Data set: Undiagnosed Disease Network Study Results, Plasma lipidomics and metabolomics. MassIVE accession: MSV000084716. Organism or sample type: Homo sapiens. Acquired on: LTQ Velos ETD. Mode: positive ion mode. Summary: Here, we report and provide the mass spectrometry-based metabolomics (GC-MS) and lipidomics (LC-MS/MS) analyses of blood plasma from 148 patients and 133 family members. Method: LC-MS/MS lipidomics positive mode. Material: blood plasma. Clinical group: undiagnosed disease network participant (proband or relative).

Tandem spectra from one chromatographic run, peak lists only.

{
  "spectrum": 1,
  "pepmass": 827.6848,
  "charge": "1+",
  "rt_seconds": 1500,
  "mzs": [184.2115,329.3226,401.1881,487.4116,515.6271,526.5526,545.4960,551.6662,554.6013,570.4166,571.5703,575.6231,577.4638,587.5278,593.4852,599.6099,605.6452,647.6441,683.7092,686.9568,687.7397,699.5477,725.9525,743.7665,745.6965,767.8018,768.7217,809.8654],
  "intensities": [8,3,3,18,11,4,5,13,4,4,35,7,5,4,4,8,9,11,3,9,3,5,5,16,11,50,100,24]
}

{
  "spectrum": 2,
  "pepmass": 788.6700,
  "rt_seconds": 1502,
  "mzs": [184.0733,261.2272,351.3430,439.4498,461.3771,464.3848,465.5224,488.4569,489.4299,490.4333,491.4284,492.4325,493.4445,494.4506,495.5134,533.3647,597.5508,598.5297,599.5143,627.6615,645.5556,647.6112,752.6879,753.6514,770.7081,771.6888],
  "intensities": [2,1,3,1,5,2,1,1,5,15,18,15,14,2,1,8,3,13,22,2,5,2,1,9,18,100]
}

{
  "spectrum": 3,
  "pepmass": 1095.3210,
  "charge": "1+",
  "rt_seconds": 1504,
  "mzs": [405.1932,465.6781,703.3840,755.5605,783.7302,784.3750,785.4946,786.6466,787.8992,788.6356,814.5833,815.9042,837.7759,857.0641,893.7250,902.7725,907.8794,913.1206,941.8864,946.8913,1012.0558,1014.5565,1035.8416,1038.3622,1076.1431,1076.8442,1078.2069,1078.8136],
  "intensities": [14,70,24,35,16,25,20,60,32,79,54,18,78,38,20,31,42,19,33,46,22,100,60,18,14,49,49,24]
}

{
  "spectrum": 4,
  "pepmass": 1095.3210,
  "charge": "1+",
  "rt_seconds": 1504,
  "mzs": [402.4632,430.3472,465.5533,611.5364,614.4468,750.6632,754.6221,785.6494,786.6338,792.4660,813.7526,814.7448,817.2030,834.7502,893.8809,902.7856,935.7225,1010.7892,1027.3414,1035.5494,1049.0474,1051.0608,1052.1482,1063.1375,1064.1387,1075.8502,1077.0530,1078.1338],
  "intensities": [29,32,40,15,17,20,14,100,53,20,76,58,26,14,25,17,29,19,14,51,15,14,20,26,22,23,43,55]
}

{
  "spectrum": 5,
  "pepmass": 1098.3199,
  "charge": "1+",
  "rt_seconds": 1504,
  "mzs": [379.2675,415.2571,466.5095,601.5692,749.4136,772.8829,789.7842,791.1394,791.7681,801.7400,808.6677,813.8742,883.7698,904.9961,909.3227,971.9454,1013.8395,1016.8227,1033.9558,1038.2412,1039.1960,1040.0084,1057.0188,1076.0911,1077.8718,1079.0326,1080.7113,1081.3992],
  "intensities": [13,17,18,12,40,29,20,26,29,14,18,29,19,18,15,32,73,64,13,95,14,100,22,36,16,24,63,49]
}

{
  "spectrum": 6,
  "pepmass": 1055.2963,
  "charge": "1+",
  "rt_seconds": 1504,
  "mzs": [149.0448,167.0552,221.0841,222.0847,225.0428,226.0410,239.0950,266.9989,281.0506,282.0508,283.0464,285.0093,286.0089,299.0616,300.0632,301.0583,341.0172,342.0171,343.0167,344.9746,355.0695,356.0707,357.0668,359.0287,361.0273,400.9850,415.0344,417.0367],
  "intensities": [84,16,99,25,73,13,41,16,85,27,19,44,14,76,32,17,56,17,13,16,100,36,30,53,20,17,24,13]
}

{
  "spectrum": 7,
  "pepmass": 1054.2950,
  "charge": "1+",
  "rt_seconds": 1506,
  "mzs": [147.0654,149.0447,167.0552,207.0327,221.0842,225.0425,239.0947,266.9980,281.0506,285.0092,287.2884,295.0997,299.0612,326.9650,341.0178,344.9762,355.0695,359.0279,400.9851,415.0362,418.9958,429.0891,460.9498,465.4833,474.9965,489.0487,611.7189,640.6885],
  "intensities": [11,64,13,8,75,49,29,11,69,41,2,5,67,9,51,18,100,56,17,35,6,13,3,3,5,3,2,2]
}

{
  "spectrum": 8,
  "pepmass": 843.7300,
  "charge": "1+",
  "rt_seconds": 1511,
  "mzs": [184.0811,184.9202,351.3270,513.5101,514.4241,515.4800,516.5349,537.4783,538.4407,539.4163,540.4062,561.4885,562.4957,563.4619,586.6299,587.6224,615.6327,669.6165,670.6137,671.5499,697.7205,719.8326,825.7986,843.7215],
  "intensities": [85,1,2,3,5,3,1,14,32,19,1,2,5,5,1,1,1,2,9,9,1,4,24,100]
}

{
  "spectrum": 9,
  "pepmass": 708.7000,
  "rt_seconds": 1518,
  "mzs": [281.1724,334.1649,341.2470,383.2899,409.4086,411.4249,431.7177,437.2825,463.4017,465.4336,467.6747,491.4462,517.6180,521.7814,549.7148,578.3790,603.8331,632.6994,633.6750,648.7774,650.6232,651.6157,653.0890,663.5163,673.6266,690.5639,691.5313,692.5480],
  "intensities": [3,3,5,3,2,21,2,3,8,3,3,3,2,3,3,4,2,87,3,2,100,5,4,2,2,5,8,4]
}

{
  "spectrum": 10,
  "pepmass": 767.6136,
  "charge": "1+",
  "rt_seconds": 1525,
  "mzs": [303.1956,463.3469,465.3932,485.3835,486.4455,487.3609,488.3184,491.3701,513.3804,573.4746,595.4568,601.5045,623.4828,624.5348,767.6224],
  "intensities": [1,3,4,30,1,32,1,1,6,1,6,4,33,1,100]
}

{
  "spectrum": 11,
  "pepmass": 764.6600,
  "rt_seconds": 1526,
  "mzs": [264.2094,463.3568,464.3973,465.3954,466.4160,467.4022,491.5032,492.4481,493.4360,574.5449,575.5168,601.5302,602.5413,603.5553,729.6450,746.6913,747.6730,748.3759],
  "intensities": [2,18,46,60,56,52,1,3,4,4,5,7,29,75,15,6,100,1]
}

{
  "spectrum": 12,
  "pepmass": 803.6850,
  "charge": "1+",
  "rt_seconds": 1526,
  "mzs": [184.0895,185.1840,369.3391,439.5251,449.3691,467.3536,475.3656,491.3443,533.5851,547.4267,559.1789,561.5302,563.5986,577.6790,613.4772,618.7673,621.7333,659.3926,662.6476,703.0211,718.5334,742.7995,743.6735,745.0445,760.4941,784.8389,785.7975,786.6139],
  "intensities": [20,14,10,8,4,5,5,6,4,5,4,14,4,7,4,7,3,12,14,4,6,39,100,11,4,11,6,11]
}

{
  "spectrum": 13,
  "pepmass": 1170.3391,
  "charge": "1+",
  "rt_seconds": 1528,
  "mzs": [780.7686,799.2262,824.0377,928.8243,1047.0511,1071.3434,1086.8325],
  "intensities": [34,75,31,38,11,100,18]
}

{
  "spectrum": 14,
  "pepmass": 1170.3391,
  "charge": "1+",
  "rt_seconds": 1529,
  "mzs": [844.8443,994.2735,1042.9613,1069.0649,1111.1504,1132.7025,1135.3694,1152.1635],
  "intensities": [11,40,40,32,42,29,22,100]
}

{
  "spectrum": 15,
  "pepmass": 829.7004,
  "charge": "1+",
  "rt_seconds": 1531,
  "mzs": [184.0737,449.3056,475.3664,523.4779,541.4999,551.5124,570.6456,573.4554,577.5916,587.3723,599.6810,635.5827,646.7888,685.6096,686.9493,687.8606,701.7056,727.9551,744.7003,745.3176,753.5975,769.7223,770.5423,771.7621,779.7929,802.5511,811.7637,812.9491],
  "intensities": [33,4,3,9,5,33,4,50,6,7,5,3,5,4,4,4,3,3,9,6,4,75,8,11,4,8,100,8]
}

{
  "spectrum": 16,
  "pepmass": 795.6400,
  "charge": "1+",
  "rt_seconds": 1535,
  "mzs": [491.4617,492.4694,511.4644,512.5089,513.4807,514.4406,515.4235,516.4440,600.5732,621.6074,622.5633,623.5297],
  "intensities": [5,9,7,14,56,100,20,13,7,18,67,12]
}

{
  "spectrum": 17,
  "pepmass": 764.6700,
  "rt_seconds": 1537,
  "mzs": [261.2148,262.2065,440.3105,441.3380,462.3587,463.3543,464.3826,465.4019,466.4021,467.3855,468.4089,469.4133,489.4025,490.3983,491.4019,492.4329,573.5005,574.5085,575.4943,577.5659,601.5311,602.5462,603.5233,728.6845,729.6527,746.8185,747.6517,748.2606],
  "intensities": [2,4,3,2,2,11,24,31,31,35,30,23,8,24,26,2,3,15,25,2,2,14,30,2,29,11,100,3]
}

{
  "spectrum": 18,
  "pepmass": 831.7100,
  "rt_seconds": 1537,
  "mzs": [184.0607,185.0094,299.0938,355.1360,463.3331,503.1158,515.7385,535.4704,537.4135,549.3896,553.3447,571.7571,575.5734,577.5104,589.4867,603.3594,648.7843,673.6594,747.7015,759.5139,771.8967,772.5759,773.6061,795.6234,799.7464,813.7014,814.6528,831.7012],
  "intensities": [26,5,6,6,4,7,4,5,6,9,4,4,18,10,6,5,4,4,4,4,9,14,7,4,9,12,6,100]
}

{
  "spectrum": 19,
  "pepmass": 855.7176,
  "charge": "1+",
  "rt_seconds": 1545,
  "mzs": [184.0403,185.0633,540.4111,552.1879,558.5619,571.4758,573.5276,577.2651,579.6937,581.6705,597.4840,599.5734,600.4969,601.3834,627.3904,650.6020,768.6061,770.6514,773.6357,795.5956,796.5748,797.5394,806.7446,837.5916,838.6697],
  "intensities": [2,1,1,1,1,2,4,1,2,2,1,7,2,3,1,2,1,5,3,19,100,7,1,9,3]
}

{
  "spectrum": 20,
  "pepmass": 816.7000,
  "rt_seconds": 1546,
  "mzs": [95.0852,96.0885,107.0852,109.1011,121.1008,124.9996,135.1163,155.1429,184.0732,185.0768,264.2400,466.3983,491.4086,492.4113,493.4150,494.4301,495.4366,516.4127,517.4226,518.4281,519.4336,520.4442,521.4474,598.4921,599.4932,626.5190,627.5243,816.6921],
  "intensities": [4,2,1,2,2,3,2,2,100,12,1,2,4,7,5,3,2,3,6,15,17,10,12,7,11,3,9,2]
}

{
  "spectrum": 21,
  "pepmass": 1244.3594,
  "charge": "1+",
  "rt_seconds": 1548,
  "mzs": [483.3318,532.3224,703.3723,1043.6786,1102.6870,1160.6318,1163.7949,1186.9365,1188.0941,1227.2582],
  "intensities": [19,44,8,59,53,100,47,33,11,69]
}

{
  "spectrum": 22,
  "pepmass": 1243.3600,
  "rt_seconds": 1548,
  "mzs": [423.4477,721.4326,881.0308,895.0855,897.7281,906.8593,923.9485,1064.2777,1122.8553,1152.8239,1158.2074,1159.0605,1185.1077,1194.0366,1201.5527,1216.7656,1225.0049,1225.9819],
  "intensities": [11,13,6,15,12,24,4,10,29,11,12,30,34,8,13,22,100,49]
}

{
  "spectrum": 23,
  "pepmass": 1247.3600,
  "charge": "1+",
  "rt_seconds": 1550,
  "mzs": [489.1713,666.6994,1009.7217,1026.7854,1043.1439,1067.0428,1092.8340,1133.3433,1160.1490,1188.3459,1200.2590,1201.8425,1205.4528,1210.0160],
  "intensities": [17,32,79,78,30,36,62,12,12,100,45,59,18,60]
}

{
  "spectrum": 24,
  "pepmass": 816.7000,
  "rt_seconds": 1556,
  "mzs": [184.0103,203.2136,229.1986,269.2458,270.1843,271.1532,287.2718,288.1981,289.1827,339.3433,340.2155,341.3411,468.4934,492.4931,493.4188,494.4195,495.4045,515.3472,516.3998,517.4032,543.4226,625.6749,626.5365,627.5117,781.6575,798.7842,799.6552,816.6899],
  "intensities": [4,1,2,3,3,2,6,6,2,1,2,1,2,1,39,100,84,4,12,12,2,2,9,21,8,5,97,2]
}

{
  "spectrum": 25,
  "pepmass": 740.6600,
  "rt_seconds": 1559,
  "mzs": [439.4050,440.4277,441.4114,465.4321,466.4435,467.4286,468.4159,469.4380,493.4715,494.4684,495.4732,522.5866,523.5382,549.5690,550.5543,551.5406,577.6085,578.6075,579.5668,722.9059,723.7193],
  "intensities": [46,100,85,28,88,89,7,7,4,12,15,1,2,4,14,19,9,39,85,4,32]
}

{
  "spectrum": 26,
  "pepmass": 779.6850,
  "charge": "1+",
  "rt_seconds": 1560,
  "mzs": [263.2590,339.2450,401.2440,441.4844,465.4003,480.4192,482.4498,484.2686,497.5297,507.4066,523.5579,551.5574,578.6167,603.5295,607.4922,654.6744,655.6321,679.3857,719.7850,721.0385,732.7842,743.5053,744.5851,745.3981,762.1287,762.8593,763.8026,777.4784],
  "intensities": [4,2,3,3,9,6,10,3,7,4,3,4,2,3,3,26,45,3,3,4,8,5,100,3,36,27,4,4]
}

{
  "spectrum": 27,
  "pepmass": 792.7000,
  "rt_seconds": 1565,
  "mzs": [230.1698,264.1885,491.4313,492.4401,493.4201,494.4217,495.4016,508.4329,509.4696,521.5341,601.5157,602.5349,603.5250,756.7827,757.7367,774.9211,775.6600,776.3793],
  "intensities": [1,1,23,62,75,71,60,1,1,1,12,62,100,2,12,21,100,2]
}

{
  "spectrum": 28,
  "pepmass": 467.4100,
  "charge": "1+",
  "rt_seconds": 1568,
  "mzs": [81.1153,95.1168,97.0465,109.0688,110.1351,111.1465,123.1100,125.0977,127.0844,136.1547,137.1114,139.1286,151.1179,153.1535,155.1159,165.1731,183.1586,211.2418,221.2231,239.2021,247.2294,248.2493,249.3047,257.1814,265.2218,266.2981,321.3959,467.4120],
  "intensities": [3,4,3,22,3,11,19,6,28,3,24,3,5,2,97,6,3,2,12,100,3,3,2,2,11,18,3,87]
}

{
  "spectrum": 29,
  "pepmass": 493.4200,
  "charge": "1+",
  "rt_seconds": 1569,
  "mzs": [109.0790,111.1160,121.0754,123.1149,133.0884,135.0906,137.1210,149.0935,151.1406,153.0771,155.1055,163.2006,165.2047,173.1422,177.2082,191.2448,229.1407,245.2582,246.2534,247.2709,263.2296,265.2962,319.2726,320.2669,321.2880,419.4159,474.6516,475.5523],
  "intensities": [6,3,9,5,2,17,10,11,6,2,48,6,4,3,3,3,15,3,4,24,5,100,6,15,18,11,3,2]
}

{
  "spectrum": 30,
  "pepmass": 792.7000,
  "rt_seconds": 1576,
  "mzs": [463.3779,467.4023,468.3972,469.4255,489.3947,490.3950,491.3924,492.3871,493.4249,494.4334,495.4325,496.4503,497.4297,517.4316,518.4411,519.4171,547.4791,574.6046,575.5004,601.6280,602.5590,603.5280,604.4917,605.5463,631.6099,757.6933,774.6769,775.6635],
  "intensities": [4,5,10,7,5,16,21,24,32,29,40,29,23,5,15,15,4,6,11,6,31,54,6,8,5,26,14,100]
}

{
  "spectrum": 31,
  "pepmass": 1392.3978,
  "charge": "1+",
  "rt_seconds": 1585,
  "mzs": [1075.3300,1086.0901,1112.9807,1147.9321,1202.8429,1215.8740,1241.7616,1248.0732,1262.1324,1264.9767,1286.8717,1303.2664,1305.6096,1356.1091,1376.2727],
  "intensities": [40,19,100,22,14,58,14,22,29,21,30,10,19,23,72]
}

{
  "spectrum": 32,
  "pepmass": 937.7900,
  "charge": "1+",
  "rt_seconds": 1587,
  "mzs": [595.4962,607.7175,608.7105,619.6043,621.5692,625.5912,633.6298,651.6526,653.2260,654.6078,657.5658,658.6391,659.6517,660.6813,666.7613,681.6656,795.6496,805.7773,813.0281,873.8071,876.7968,877.7976,878.7591,879.8147,905.9641,919.0120,919.8570,920.9976],
  "intensities": [19,13,18,14,17,14,38,15,19,35,66,27,34,13,16,29,14,16,14,13,14,100,56,36,18,31,19,49]
}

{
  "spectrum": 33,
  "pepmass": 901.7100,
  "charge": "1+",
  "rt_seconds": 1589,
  "mzs": [597.5757,598.5895,599.6196,600.6043,617.5674,618.6037,619.6790,620.5968,621.5811,622.5789,623.5217],
  "intensities": [3,7,3,6,5,9,51,100,61,88,18]
}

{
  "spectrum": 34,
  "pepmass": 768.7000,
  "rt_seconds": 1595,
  "mzs": [466.4821,467.4330,468.4115,469.4041,493.4075,494.4523,495.4285,496.5681,497.5621,522.5421,523.5069,551.5716,577.5471,578.5469,579.5344,607.6599,750.7462,751.6874],
  "intensities": [2,34,95,81,24,78,83,2,1,1,2,2,13,54,100,2,2,26]
}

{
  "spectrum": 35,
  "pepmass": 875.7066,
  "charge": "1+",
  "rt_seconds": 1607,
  "mzs": [573.5117,574.6014,575.5176,593.4873,595.4966,596.4811,597.4981,599.5398,619.5983,621.5145,622.4990,623.4754,857.7755],
  "intensities": [9,1,1,8,100,8,8,5,1,68,6,2,2]
}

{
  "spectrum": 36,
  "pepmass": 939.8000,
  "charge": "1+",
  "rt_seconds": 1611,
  "mzs": [575.5668,599.5189,601.2179,609.3499,617.4615,618.4347,621.4185,627.7388,632.6102,635.6710,641.7167,643.8151,646.5177,658.6049,659.6360,660.9234,661.7312,668.4687,669.4766,674.0767,682.6044,779.6041,851.7698,879.7734,881.8951,907.9155,922.0108,922.7983],
  "intensities": [13,26,19,37,12,12,21,13,13,22,18,25,12,24,91,15,20,17,15,12,13,12,13,100,16,18,44,41]
}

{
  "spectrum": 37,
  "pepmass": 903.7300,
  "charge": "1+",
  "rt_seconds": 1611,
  "mzs": [93.0696,95.0853,107.0852,109.1011,121.1012,123.1168,133.1013,135.1169,263.2369,264.2407,303.2300,304.2323,597.4908,598.4917,599.5034,600.5071,601.5117,602.5227,603.5262,619.4700,620.4734,621.4846,622.4889,623.4937,624.5045,625.5052,902.1080,903.7323],
  "intensities": [1,3,1,2,2,2,1,1,4,2,2,1,2,4,15,32,11,5,1,3,7,20,46,15,6,1,1,100]
}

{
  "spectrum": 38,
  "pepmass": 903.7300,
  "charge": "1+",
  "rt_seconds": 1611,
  "mzs": [599.6342,600.6282,601.6292,619.6407,620.6771,621.6909,622.6029,623.5443,624.5603,625.6582],
  "intensities": [3,7,2,7,14,46,100,20,15,2]
}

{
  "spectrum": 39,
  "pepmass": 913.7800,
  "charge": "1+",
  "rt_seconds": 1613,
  "mzs": [339.4190,577.6523,583.4860,591.5609,595.7274,597.4823,601.5061,602.7966,603.6948,609.5781,610.4932,615.5364,617.6940,623.6157,624.5977,631.5164,633.5459,634.4826,635.5562,645.5980,657.5793,659.6676,671.5852,881.7477,882.8528,895.1736,895.9403,896.8065],
  "intensities": [13,16,30,13,10,10,13,13,9,93,9,29,41,56,13,59,100,30,16,59,33,12,20,12,11,15,31,52]
}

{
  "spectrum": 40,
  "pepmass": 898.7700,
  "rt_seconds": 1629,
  "mzs": [269.2230,270.2441,287.2398,288.2652,289.2177,313.3287,314.3790,338.3096,574.5815,575.5865,576.5790,577.5521,578.5983,579.5884,598.5192,599.5525,600.5975,601.5925,602.6670,603.5974,623.6152,624.5883,625.5815,627.6224,863.0103,863.8369,880.9427,881.8348],
  "intensities": [2,2,5,5,1,3,2,1,2,29,84,70,4,3,2,5,10,11,1,2,4,17,20,1,2,7,13,100]
}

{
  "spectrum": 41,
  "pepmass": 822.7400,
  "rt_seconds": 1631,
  "mzs": [263.3297,264.2628,493.5415,494.6017,495.6026,519.5912,520.5434,521.5668,522.5781,523.5529,524.5487,525.5295,547.5510,548.5349,549.5319,550.5340,551.5591,575.5620,576.5875,577.5758,578.6655,579.6079,603.8553,604.6110,605.6038,633.6124,787.8550,805.7738],
  "intensities": [1,1,2,1,1,1,4,12,33,62,98,100,18,61,72,10,12,12,48,66,2,3,2,8,14,3,6,27]
}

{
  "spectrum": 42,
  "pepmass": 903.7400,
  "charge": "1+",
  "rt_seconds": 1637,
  "mzs": [599.4657,600.5329,601.5117,602.5140,603.5330,604.5435,605.5029,621.5065,622.5331,623.5001,624.4704,625.5215,885.7911,886.7705,903.7323],
  "intensities": [2,1,5,2,2,1,1,28,1,46,3,1,5,1,100]
}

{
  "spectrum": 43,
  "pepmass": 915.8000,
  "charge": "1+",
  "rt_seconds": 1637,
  "mzs": [239.2859,548.6513,561.5346,586.6959,587.6294,602.7350,604.4954,605.5942,609.5895,611.6985,613.8328,614.4526,616.6726,617.7493,619.5473,633.4226,634.0887,635.4581,638.6135,645.7259,647.5511,650.6408,741.7794,855.9521,882.8775,884.1841,898.3511,898.9738],
  "intensities": [38,23,44,30,71,17,23,64,23,54,31,26,38,52,59,31,39,50,30,22,76,48,28,62,35,24,100,90]
}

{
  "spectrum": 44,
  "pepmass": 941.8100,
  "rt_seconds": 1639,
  "mzs": [262.2798,301.2850,327.2551,348.4141,511.3983,561.6277,575.4313,593.6947,595.5950,601.5579,602.6943,609.7072,611.5751,612.7762,613.7108,625.8824,640.9083,659.5684,661.5128,662.4625,685.2988,715.7734,857.1383,881.8526,882.9940,923.0959,924.0457,941.8100],
  "intensities": [5,2,6,2,2,2,2,2,2,4,2,2,5,9,3,3,4,6,4,2,10,4,3,7,2,5,9,100]
}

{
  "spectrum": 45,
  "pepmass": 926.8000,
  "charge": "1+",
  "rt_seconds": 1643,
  "mzs": [576.6026,577.5497,578.5709,579.6746,580.6237,597.5735,598.5491,599.5414,600.5390,601.5488,602.5815,603.5383,604.6434,605.5933,625.5610,626.5748,627.5789,628.5924,629.5950,630.5891,631.6192,645.6096,653.6386,671.5482,890.7986,891.8204,908.9838,909.8448],
  "intensities": [1,2,1,3,2,1,1,10,4,8,13,10,2,2,5,17,18,14,13,3,2,6,1,8,2,7,34,100]
}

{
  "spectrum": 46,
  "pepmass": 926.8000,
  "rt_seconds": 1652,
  "mzs": [287.1844,288.1683,313.2067,314.2689,339.2549,340.3369,575.5580,576.4945,577.4968,578.5137,579.5208,601.4883,602.5248,603.5134,604.5134,605.5027,625.5106,626.4951,627.5097,628.5269,629.5807,651.5338,652.5269,653.5406,890.7897,891.7666,908.7800,909.7564],
  "intensities": [2,2,2,2,2,2,2,6,8,9,7,2,3,17,44,36,7,20,19,5,5,3,13,13,1,5,21,100]
}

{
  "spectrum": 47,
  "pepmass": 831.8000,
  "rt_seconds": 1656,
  "mzs": [95.0853,96.0884,97.1009,109.1010,111.1165,121.1013,123.1172,225.2210,226.2239,227.2294,272.2969,273.2993,299.2578,300.2604,408.8720,501.4670,523.4703,524.4749,525.4776,549.4882,570.5470,571.5504,572.5532,575.5022,577.5180,603.5322,653.5371,715.3241],
  "intensities": [4,1,2,4,2,1,2,6,4,2,4,4,2,2,1,2,13,40,35,3,24,80,100,3,2,2,1,1]
}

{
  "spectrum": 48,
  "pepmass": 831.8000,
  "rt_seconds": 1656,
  "mzs": [523.5506,524.5397,525.5344,549.6165,569.6737,570.6624,571.6453,572.6157,575.5427,577.5536,603.5797,813.8997,814.8608],
  "intensities": [11,37,36,5,1,25,84,100,6,2,3,2,11]
}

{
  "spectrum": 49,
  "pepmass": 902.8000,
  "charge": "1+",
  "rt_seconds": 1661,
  "mzs": [339.3262,340.3942,601.5939,602.6098,603.5800,604.5806,605.5662,629.6423,787.8760,866.9119,867.8207,884.8487,885.8347],
  "intensities": [1,1,29,92,100,38,36,1,1,1,10,9,86]
}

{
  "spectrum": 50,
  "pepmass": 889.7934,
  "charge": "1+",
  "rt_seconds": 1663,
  "mzs": [337.7493,383.4332,419.6813,467.4906,471.4987,531.4016,535.5623,545.9140,549.4993,551.6154,566.7531,567.5270,569.6071,576.3599,577.8227,578.5125,601.6214,604.6025,607.6100,609.8474,626.8108,723.4570,751.7545,807.7156,825.1847,853.8873,872.4543,873.1340],
  "intensities": [17,22,32,38,27,34,54,52,81,43,34,28,52,31,21,31,25,33,24,100,30,32,71,43,23,19,91,30]
}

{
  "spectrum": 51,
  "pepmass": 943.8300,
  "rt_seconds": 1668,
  "mzs": [264.2815,575.6568,576.5150,597.5281,603.5887,611.7225,614.7393,615.8528,617.6927,619.6018,625.6767,647.7339,652.8010,656.6029,661.6297,664.8241,673.6625,686.7131,687.7189,774.8348,780.0497,828.8815,883.9357,885.7911,898.3490,925.1177,925.9577,926.9561],
  "intensities": [14,39,13,34,23,29,51,42,18,17,20,27,19,24,27,28,23,56,35,13,27,14,100,16,19,59,65,69]
}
